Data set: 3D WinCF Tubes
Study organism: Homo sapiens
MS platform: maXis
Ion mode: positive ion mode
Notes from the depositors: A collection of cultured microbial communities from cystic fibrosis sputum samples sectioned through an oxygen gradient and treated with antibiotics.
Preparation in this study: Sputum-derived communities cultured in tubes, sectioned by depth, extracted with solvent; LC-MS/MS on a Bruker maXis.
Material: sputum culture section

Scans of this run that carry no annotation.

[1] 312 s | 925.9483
61.060  9.45,
149.016  8.42,
151.005  10.65,
158.017  8.76,
176.059  7.73,
305.074  9.45,
330.986  7.90,
333.000  8.42,
397.982  7.73,
537.873  8.25,
545.934  8.94,
644.882  8.42,
651.852  8.76,
665.863  8.94,
698.960  10.48,
716.655  10.65,
740.894  8.94,
860.889  8.76,
906.792  7.73,
922.012  100.00,
923.016  18.21,
924.014  10.83

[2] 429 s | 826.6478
133.125  15.60,
162.045  12.29,
169.048  16.55,
178.051  12.52,
184.074  100.00,
185.073  15.37,
264.257  11.58,
264.279  13.24,
284.926  11.82,
293.217  11.82,
335.108  13.00,
347.235  10.40,
514.879  10.64,
519.962  13.24,
557.288  10.40,
641.253  11.11,
649.920  11.82,
675.779  17.26,
708.426  11.82,
722.024  13.48,
760.488  10.88,
774.667  12.77

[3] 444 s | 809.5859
110.021  8.69,
124.998  7.48,
146.983  21.70,
184.028  8.69,
184.074  100.00,
185.074  11.83,
186.078  14.82,
187.142  8.53,
207.996  8.08,
256.819  8.08,
270.108  8.39,
301.056  8.69,
301.146  8.08,
304.886  10.03,
393.912  7.48,
429.145  7.34,
535.284  8.08,
551.512  8.53,
604.523  9.88,
605.568  9.43,
625.498  9.13,
660.595  7.93

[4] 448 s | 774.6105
133.088  10.85,
184.073  100.00,
184.101  11.24,
185.079  10.27,
186.076  19.96,
187.110  11.43,
195.001  10.27,
204.092  16.86,
256.822  9.88,
261.115  9.50,
293.288  10.66,
354.817  9.30,
383.040  9.30,
406.771  10.85,
443.168  9.88,
490.805  11.24,
548.295  10.27,
633.557  10.08,
660.993  11.24,
669.036  10.27,
754.592  9.50,
772.552  9.30

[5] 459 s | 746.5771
95.088  14.60,
123.116  9.62,
137.131  10.65,
140.066  9.97,
181.162  9.28,
184.073  100.00,
186.078  17.19,
204.090  9.80,
297.195  10.65,
310.311  9.11,
334.925  9.28,
339.287  11.17,
341.305  9.11,
379.240  10.65,
461.277  10.31,
540.078  9.45,
546.347  9.45,
605.552  30.08,
605.611  10.65,
606.553  23.54,
607.536  9.97,
744.571  14.26

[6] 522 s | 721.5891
79.052  6.76,
95.088  7.28,
109.100  11.85,
110.106  6.34,
125.000  7.07,
155.007  7.90,
165.160  6.45,
176.991  6.76,
184.074  76.17,
185.079  20.58,
239.239  6.65,
239.267  6.45,
265.254  12.78,
282.276  8.84,
283.284  12.16,
306.277  6.86,
313.276  17.26,
408.243  7.28,
576.513  10.91,
577.517  100.00,
578.521  74.32,
579.525  24.74

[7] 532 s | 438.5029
184.071  11.72,
212.240  13.65,
215.257  10.88,
217.101  8.74,
226.213  9.81,
240.126  16.20,
261.089  11.51,
264.279  11.51,
278.122  9.17,
293.121  7.89,
347.205  9.59,
381.253  5.12,
383.192  14.93,
393.139  5.76,
396.145  8.31,
415.396  11.94,
422.467  10.24,
425.217  13.00,
438.505  100.00

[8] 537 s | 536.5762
89.079  8.18,
168.896  9.82,
184.142  7.64,
216.932  9.64,
228.032  8.73,
262.131  12.18,
263.198  9.64,
270.285  7.82,
282.268  8.36,
284.288  12.37,
293.254  10.91,
311.297  8.00,
331.106  8.36,
348.262  8.73,
470.964  8.91,
478.339  8.73,
480.341  9.82,
492.547  7.64,
502.519  8.00,
520.610  11.27,
522.529  8.73,
536.575  100.00

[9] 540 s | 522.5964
95.085  8.50,
151.068  6.11,
156.079  6.11,
163.013  5.27,
184.077  6.47,
188.065  6.35,
194.161  6.95,
204.994  5.15,
217.022  6.95,
248.005  6.82,
252.129  7.90,
264.130  6.82,
270.311  8.03,
271.314  7.54,
288.227  6.59,
327.275  5.99,
330.123  6.35,
340.185  7.18,
351.180  6.35,
481.396  5.99,
504.566  5.99,
522.595  100.00

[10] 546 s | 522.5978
78.011  5.94,
111.122  5.14,
155.003  5.14,
168.033  6.43,
184.074  5.14,
211.098  4.75,
232.135  6.13,
240.265  5.74,
264.266  5.44,
268.777  5.94,
270.319  4.95,
271.151  6.23,
298.339  5.54,
299.032  4.75,
356.298  4.85,
377.253  4.85,
381.365  6.13,
389.843  6.13,
461.110  6.13,
506.557  7.52,
520.565  10.39,
522.597  100.00

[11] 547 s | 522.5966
122.069  5.35,
162.053  4.51,
176.970  5.04,
184.071  3.88,
201.077  6.61,
224.185  6.61,
260.197  5.98,
269.250  5.88,
270.319  4.41,
271.328  5.25,
342.101  4.30,
379.132  5.04,
390.020  6.82,
438.152  5.67,
442.123  4.62,
458.021  3.99,
464.532  4.62,
483.146  4.93,
484.383  4.83,
506.367  3.88,
520.577  11.76,
522.596  100.00

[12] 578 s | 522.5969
79.004  3.65,
99.115  2.99,
101.044  2.94,
133.984  2.56,
144.938  2.46,
176.069  3.18,
184.071  2.37,
184.895  3.27,
219.007  2.61,
237.105  3.60,
240.262  2.42,
269.178  2.99,
270.278  4.55,
270.310  2.84,
272.322  2.70,
322.228  2.46,
366.368  2.65,
389.675  3.74,
465.016  2.80,
470.377  2.46,
506.525  2.46,
522.598  100.00

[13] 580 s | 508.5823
85.102  4.38,
85.115  4.24,
89.062  10.66,
123.114  3.81,
193.062  4.03,
193.123  4.17,
213.116  4.94,
254.285  5.65,
256.266  3.46,
258.283  3.81,
277.178  4.17,
282.313  3.96,
296.334  3.74,
305.804  3.60,
347.116  3.53,
377.161  3.74,
417.192  4.17,
464.514  5.37,
469.218  3.60,
472.989  4.66,
493.261  3.96,
508.582  100.00

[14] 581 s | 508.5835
100.112  3.18,
101.073  2.51,
176.067  2.87,
197.077  2.71,
254.285  2.61,
256.303  5.22,
268.295  2.51,
269.227  2.56,
270.319  2.61,
282.278  3.23,
282.317  4.70,
284.296  2.51,
296.090  3.70,
381.328  2.82,
412.443  3.08,
426.214  2.66,
427.068  3.08,
464.664  2.61,
493.551  3.39,
506.376  2.56,
506.479  2.51,
508.582  100.00

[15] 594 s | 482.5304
101.064  11.17,
117.927  10.83,
153.990  11.17,
195.126  8.42,
226.253  9.80,
228.278  10.83,
230.245  13.23,
254.283  18.21,
258.276  17.36,
265.162  9.97,
282.318  17.53,
283.264  13.92,
286.314  8.94,
338.131  10.14,
358.139  9.62,
402.273  8.59,
408.469  8.42,
419.417  9.45,
464.521  12.03,
480.371  9.45,
480.550  100.00,
482.529  91.26

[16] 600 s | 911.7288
162.078  36.67,
169.033  18.79,
277.220  23.33,
283.024  30.62,
305.988  28.17,
306.987  17.88,
335.217  23.33,
338.947  18.79,
575.503  36.96,
577.533  37.89,
604.519  20.30,
615.478  32.74,
666.472  23.63,
693.155  25.46,
703.693  22.73,
725.557  20.61,
726.581  19.70,
828.680  16.97,
908.516  22.73,
909.603  16.97,
909.719  100.00,
911.729  96.39

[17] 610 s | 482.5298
116.110  12.40,
144.914  10.85,
202.126  10.85,
226.256  15.31,
228.238  10.27,
230.243  11.63,
234.111  10.08,
243.294  11.24,
254.287  35.08,
255.280  20.54,
256.259  18.21,
256.287  12.40,
259.281  11.63,
282.314  17.05,
283.336  10.66,
323.013  11.24,
445.385  12.40,
465.526  12.79,
466.298  10.66,
479.522  11.05,
480.550  100.00,
482.531  62.79

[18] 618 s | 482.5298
85.104  9.66,
126.058  9.36,
132.988  7.82,
163.057  7.98,
212.238  7.98,
218.210  7.67,
227.258  8.13,
230.251  12.27,
254.286  30.66,
256.068  8.44,
256.302  8.13,
257.993  15.19,
258.282  13.50,
283.317  8.44,
286.315  9.20,
403.235  9.36,
433.153  9.81,
437.491  10.43,
464.520  13.95,
465.514  10.74,
480.551  100.00,
482.532  89.89

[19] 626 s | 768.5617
119.082  21.20,
120.965  24.87,
146.980  16.24,
149.096  15.71,
164.010  47.12,
173.122  16.75,
184.073  100.00,
195.001  26.71,
203.179  16.24,
204.183  14.66,
298.118  14.39,
330.278  17.80,
407.360  17.54,
605.548  31.42,
625.513  21.98,
626.516  19.37,
627.527  30.88,
707.451  14.92,
711.550  19.10,
725.505  24.08,
726.529  18.59,
768.557  26.44

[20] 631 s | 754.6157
52.919  5.29,
83.086  5.61,
98.986  5.37,
142.946  5.37,
146.984  11.69,
181.048  11.69,
184.074  100.00,
209.077  10.42,
253.071  47.07,
254.074  11.46,
271.082  8.06,
467.367  5.06,
494.569  5.84,
550.479  4.98,
571.474  5.53,
573.475  7.58,
616.502  5.06,
617.494  5.53,
666.484  7.90,
751.502  7.43,
752.484  5.13,
752.521  5.06

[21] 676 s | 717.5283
83.088  22.30,
84.089  12.95,
95.085  15.59,
121.043  12.71,
163.796  12.71,
183.180  12.71,
184.076  15.59,
218.915  13.43,
235.110  13.90,
237.218  15.11,
257.249  16.06,
283.278  15.34,
494.724  13.90,
563.467  12.71,
575.416  13.90,
575.502  100.00,
576.502  41.72,
577.512  35.25,
578.515  23.50,
594.522  13.43,
605.550  13.43,
714.627  13.43

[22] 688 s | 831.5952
80.945  12.67,
104.008  14.06,
122.926  13.07,
140.090  13.87,
165.121  12.67,
178.117  10.89,
183.099  10.10,
191.029  10.10,
243.058  11.49,
244.937  10.30,
327.113  11.09,
446.337  10.30,
541.853  10.89,
647.500  16.24,
694.886  13.87,
762.505  16.64,
764.474  10.50,
774.501  15.05,
774.554  10.30,
812.614  10.89,
828.541  11.09,
831.598  100.00

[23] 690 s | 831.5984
101.070  7.26,
117.072  7.59,
142.954  6.70,
162.053  6.48,
177.116  7.03,
184.075  14.95,
236.139  7.59,
267.084  10.27,
284.012  6.48,
359.115  7.37,
362.926  9.60,
375.311  7.26,
381.153  12.95,
403.272  6.92,
544.019  6.92,
719.465  12.50,
720.467  9.60,
760.486  12.95,
761.919  6.81,
769.518  6.70,
793.381  6.59,
831.597  100.00

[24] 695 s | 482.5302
70.922  7.57,
102.096  9.08,
104.013  6.92,
135.001  6.81,
141.092  7.78,
184.893  9.08,
195.110  6.81,
226.253  10.92,
228.258  7.68,
230.244  7.14,
242.286  8.54,
254.286  30.81,
256.265  20.32,
259.288  7.35,
284.297  9.62,
287.217  7.03,
312.323  7.14,
366.441  6.92,
397.924  7.35,
479.149  7.89,
480.519  100.00,
482.531  70.26

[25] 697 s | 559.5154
112.086  10.22,
119.997  11.86,
125.895  11.66,
158.970  14.11,
166.089  13.29,
184.071  11.66,
191.106  12.07,
213.110  11.45,
216.917  10.22,
226.847  9.41,
236.933  10.43,
247.088  15.14,
253.077  12.07,
301.060  11.25,
348.944  9.41,
358.967  10.63,
465.380  12.48,
521.471  10.22,
532.111  9.81,
556.378  18.60,
557.147  12.68,
559.516  100.00

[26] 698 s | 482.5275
176.061  10.38,
178.172  8.30,
228.250  7.08,
243.293  7.08,
254.281  22.34,
256.262  15.50,
256.293  8.06,
257.269  6.96,
258.279  12.21,
259.145  6.84,
268.292  7.08,
282.318  8.67,
286.306  7.32,
293.225  7.32,
337.118  7.08,
337.172  7.69,
338.373  8.67,
346.297  6.84,
464.511  9.03,
480.511  100.00,
480.544  57.13,
482.528  92.68

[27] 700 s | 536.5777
133.984  19.04,
162.052  13.28,
178.052  14.28,
230.985  15.28,
233.021  15.78,
238.241  13.54,
252.087  17.04,
252.267  15.04,
252.962  17.04,
256.258  16.30,
272.967  16.04,
282.278  49.37,
282.314  14.78,
284.323  13.78,
286.127  15.54,
381.794  16.04,
482.511  13.78,
492.546  15.78,
516.240  14.04,
520.578  15.28,
528.589  13.28,
536.576  100.00

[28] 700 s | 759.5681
70.918  11.05,
89.058  9.24,
164.007  12.87,
177.117  12.21,
183.847  9.90,
184.072  100.00,
185.080  18.81,
185.988  9.90,
226.949  19.64,
247.275  8.91,
271.154  9.74,
317.884  10.06,
338.162  10.23,
437.207  10.39,
463.215  12.21,
537.345  11.22,
568.387  9.08,
647.444  11.39,
698.500  10.06,
755.769  8.91,
757.026  9.08,
759.567  44.73

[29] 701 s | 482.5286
83.082  6.52,
102.089  6.52,
228.230  7.74,
230.244  7.13,
243.074  6.41,
254.284  21.08,
255.287  7.13,
256.266  13.65,
257.268  8.76,
258.276  13.44,
283.311  6.31,
310.357  6.62,
312.319  10.18,
383.888  7.13,
394.662  7.13,
406.161  6.41,
464.520  10.69,
465.519  7.94,
477.144  6.62,
480.515  100.00,
480.548  78.22,
482.526  52.15

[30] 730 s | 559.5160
87.040  13.45,
87.972  11.74,
136.026  15.41,
144.840  11.74,
158.963  13.94,
162.996  12.96,
177.121  12.23,
247.151  11.74,
250.963  12.96,
268.015  13.94,
269.240  13.21,
284.078  12.72,
289.156  14.92,
300.126  12.96,
312.968  11.74,
336.105  12.47,
352.265  13.21,
491.057  11.98,
556.580  11.98,
557.448  13.70,
557.601  21.28,
559.520  100.00

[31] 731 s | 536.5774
90.976  12.19,
134.021  10.03,
170.029  12.72,
223.953  10.75,
233.029  9.86,
239.982  10.57,
240.099  10.39,
254.046  10.57,
256.259  9.68,
265.299  10.03,
268.305  11.47,
281.288  14.88,
282.280  25.98,
287.314  11.29,
296.289  10.39,
299.309  15.77,
336.361  10.57,
370.115  9.68,
400.183  9.86,
492.544  11.29,
493.565  9.68,
536.574  100.00

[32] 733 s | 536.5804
87.979  14.48,
88.080  16.66,
95.086  19.96,
101.056  14.92,
169.180  14.04,
176.064  13.60,
177.068  13.16,
254.282  34.42,
265.279  13.60,
268.300  24.78,
280.082  12.50,
282.282  30.71,
282.316  24.56,
283.283  16.66,
283.324  27.86,
284.290  22.14,
286.876  14.26,
326.141  13.38,
343.280  13.60,
397.706  15.36,
534.562  18.64,
536.578  100.00

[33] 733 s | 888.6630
145.024  23.22,
147.018  35.08,
158.963  32.22,
176.070  36.03,
195.079  31.29,
240.854  27.48,
333.193  26.54,
335.137  29.85,
338.165  22.75,
376.170  26.07,
382.162  21.80,
418.929  33.17,
623.116  25.12,
625.043  27.48,
673.927  29.39,
721.839  24.64,
728.874  28.44,
807.582  21.80,
822.650  25.12,
824.532  24.64,
883.841  21.80,
888.655  100.00

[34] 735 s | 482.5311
90.977  12.34,
176.067  11.59,
212.035  10.66,
226.251  18.88,
228.268  19.25,
230.245  22.42,
237.096  16.44,
242.275  12.34,
254.286  23.18,
255.287  11.03,
256.264  18.32,
256.297  17.38,
258.281  18.51,
284.289  18.13,
310.361  11.21,
311.065  13.45,
357.211  12.15,
398.824  11.77,
464.517  11.21,
465.526  12.90,
480.551  100.00,
482.535  74.95

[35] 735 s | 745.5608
120.988  10.60,
131.073  10.60,
155.191  12.19,
184.074  29.52,
185.080  10.60,
193.052  13.78,
195.003  17.14,
200.953  10.25,
239.054  10.42,
240.066  12.37,
255.086  10.25,
257.071  10.25,
340.038  11.83,
346.018  10.25,
410.194  11.83,
495.171  10.78,
510.109  10.78,
513.883  10.07,
547.394  11.13,
633.431  29.15,
742.649  11.31,
745.564  100.00

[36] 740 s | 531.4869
120.000  12.98,
134.023  13.21,
140.064  14.86,
158.968  12.98,
162.063  19.10,
176.064  12.50,
184.883  13.92,
211.081  15.56,
215.027  12.73,
230.980  12.50,
232.063  12.26,
256.237  12.26,
267.079  14.62,
269.263  12.98,
272.331  13.68,
282.135  15.33,
288.862  13.68,
317.882  14.86,
331.185  13.92,
349.041  12.73,
528.548  14.15,
531.483  100.00

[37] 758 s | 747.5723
97.063  9.06,
97.104  9.06,
163.972  8.07,
164.007  7.23,
176.067  7.93,
184.073  26.78,
190.075  8.22,
226.947  10.91,
237.065  6.94,
299.190  8.22,
318.993  7.08,
439.161  6.94,
444.245  7.08,
513.779  7.51,
575.521  7.23,
633.449  9.35,
635.454  19.41,
636.442  7.79,
669.829  8.92,
744.617  6.94,
745.551  8.78,
747.573  100.00

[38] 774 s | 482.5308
120.986  6.98,
147.095  7.10,
152.963  6.86,
163.075  6.61,
212.241  9.10,
226.254  10.22,
228.264  6.86,
243.214  6.48,
245.050  6.48,
254.287  10.10,
255.280  7.48,
257.317  8.98,
258.281  13.10,
279.999  7.48,
286.314  6.86,
303.151  6.36,
357.151  9.10,
419.242  6.73,
464.518  18.08,
465.530  10.97,
480.549  67.09,
482.530  100.00

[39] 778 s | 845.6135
143.030  7.17,
179.031  6.62,
238.145  8.80,
242.843  7.17,
251.080  6.51,
274.031  6.95,
279.085  15.97,
297.098  23.02,
298.136  6.84,
409.222  11.72,
458.998  6.41,
521.265  6.08,
568.871  8.14,
663.365  6.84,
665.589  5.97,
717.457  5.97,
733.478  10.75,
785.598  9.77,
785.657  7.39,
787.614  6.19,
842.655  12.71,
845.618  100.00

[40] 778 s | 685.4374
164.028  10.05,
167.062  9.06,
217.061  11.36,
226.949  17.14,
241.998  10.38,
251.090  10.38,
256.922  13.01,
281.162  9.06,
318.231  11.36,
345.874  11.53,
373.419  11.86,
414.972  9.23,
514.345  11.04,
523.487  9.23,
552.280  9.23,
553.346  9.39,
608.423  11.69,
617.517  100.00,
618.509  29.49,
619.525  14.50,
682.615  9.39,
685.431  44.14

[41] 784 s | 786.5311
60.889  10.47,
86.097  13.45,
99.085  11.40,
124.087  70.12,
126.101  11.03,
129.110  9.72,
147.122  11.40,
163.850  11.40,
183.794  10.28,
184.075  100.00,
185.988  9.91,
186.105  14.21,
290.961  11.59,
310.970  10.66,
479.174  10.84,
501.512  10.84,
505.370  11.96,
617.502  17.38,
618.507  10.28,
725.506  13.83,
739.413  9.53,
784.570  11.96

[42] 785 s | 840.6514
161.040  6.69,
176.119  6.69,
203.117  6.95,
207.111  6.56,
230.913  8.11,
233.082  6.69,
251.093  11.20,
254.226  9.27,
261.071  8.75,
279.085  39.89,
297.098  100.00,
298.104  13.38,
319.205  7.85,
388.831  7.21,
409.227  16.48,
410.225  6.56,
427.215  6.95,
440.135  7.72,
492.096  9.01,
518.072  7.46,
519.077  6.95,
617.499  11.58

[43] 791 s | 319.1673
107.060  7.51,
116.042  8.48,
133.178  7.51,
162.079  7.79,
175.098  7.93,
186.089  8.07,
187.083  7.79,
212.106  8.90,
213.112  25.46,
221.098  8.76,
223.098  8.07,
228.017  7.65,
234.115  7.65,
236.112  14.05,
245.149  7.93,
248.099  8.34,
260.147  8.34,
261.111  11.82,
278.143  20.30,
279.142  7.93,
303.137  7.93,
319.167  100.00

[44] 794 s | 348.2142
55.021  12.95,
83.061  15.08,
83.911  13.81,
107.063  12.52,
148.087  25.05,
149.071  12.95,
156.099  13.16,
165.114  31.20,
166.102  12.32,
189.114  21.45,
190.140  16.14,
191.098  12.95,
200.088  12.10,
206.139  70.07,
207.122  23.35,
230.141  38.84,
248.150  100.00,
250.166  14.44,
268.067  12.10,
288.133  12.95,
290.164  27.61,
291.178  13.38

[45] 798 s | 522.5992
166.061  5.19,
184.072  9.24,
184.893  5.82,
233.875  4.81,
252.139  6.33,
270.319  8.48,
275.107  6.20,
280.301  9.24,
302.085  5.82,
331.106  7.21,
352.011  7.34,
355.931  6.58,
381.327  7.72,
381.692  4.94,
393.882  4.81,
402.166  5.32,
412.961  5.70,
449.123  6.46,
461.790  7.21,
470.205  6.08,
478.765  5.82,
522.598  100.00

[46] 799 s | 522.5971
159.038  7.64,
163.148  8.66,
180.115  12.56,
182.086  7.98,
184.071  10.69,
189.021  7.47,
216.902  7.81,
223.023  11.38,
236.753  12.56,
248.142  12.56,
270.318  11.71,
272.988  6.45,
275.080  8.15,
289.843  9.17,
341.304  9.17,
363.815  8.32,
376.964  6.62,
413.013  10.86,
424.951  7.98,
426.398  9.51,
448.419  9.34,
522.595  100.00
